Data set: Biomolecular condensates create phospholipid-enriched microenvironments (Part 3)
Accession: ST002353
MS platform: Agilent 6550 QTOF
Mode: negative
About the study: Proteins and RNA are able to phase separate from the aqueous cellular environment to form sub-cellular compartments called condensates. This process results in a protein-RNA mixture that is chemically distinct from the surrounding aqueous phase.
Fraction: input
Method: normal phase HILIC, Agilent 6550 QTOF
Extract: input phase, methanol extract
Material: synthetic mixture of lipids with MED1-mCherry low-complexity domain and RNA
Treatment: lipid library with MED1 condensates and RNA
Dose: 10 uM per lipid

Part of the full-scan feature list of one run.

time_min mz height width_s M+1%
1.64 259.011 1.3e4 7 -
1.64 643.107 1.3e4 11 -
1.64 505.016 1.2e4 7 -
1.64 281.028 1.1e4 8 -
1.64 330.029 1.1e4 7 -
1.65 220.989 3.3e4 4 -
1.65 225.008 2.9e4 17 -
1.65 190.015 2.6e4 19 -
1.65 255.016 2.0e4 11 -
1.65 218.964 2.0e4 11 -
1.65 119.947 2.0e4 17 -
1.65 218.941 1.8e4 12 -
1.65 269.033 1.8e4 15 -
1.65 340.045 1.8e4 8 -
1.65 273.129 1.7e4 12 -
1.65 234.158 1.4e4 12 -
1.65 220.938 1.3e4 6 -
1.65 421.022 1.0e4 4 -
1.67 342.959 3.3e4 4 -
1.67 577.037 3.3e4 4 -
1.67 327.035 2.4e4 8 -
1.67 317.024 2.2e4 8 -
1.67 309.010 1.8e4 7 -
1.67 165.020 1.7e4 10 -
1.67 268.017 1.5e4 18 -
1.69 649.061 3.2e4 5 -
1.72 369.059 3.5e4 5 -
1.74 305.099 3.2e4 45 -
1.75 339.928 2.8e4 4 -
1.75 215.067 2.5e4 9 -
1.83 571.165 3.6e4 4 -
1.83 194.906 3.6e4 5 -
1.83 393.991 2.8e4 56 -
1.89 333.038 3.0e4 13 -
1.90 297.158 3.0e4 10 -
1.90 493.073 2.6e4 8 -
1.90 265.146 2.2e4 9 -
1.90 207.007 1.9e4 6 -
1.92 617.274 3.3e4 10 -
1.92 190.016 3.1e4 22 -
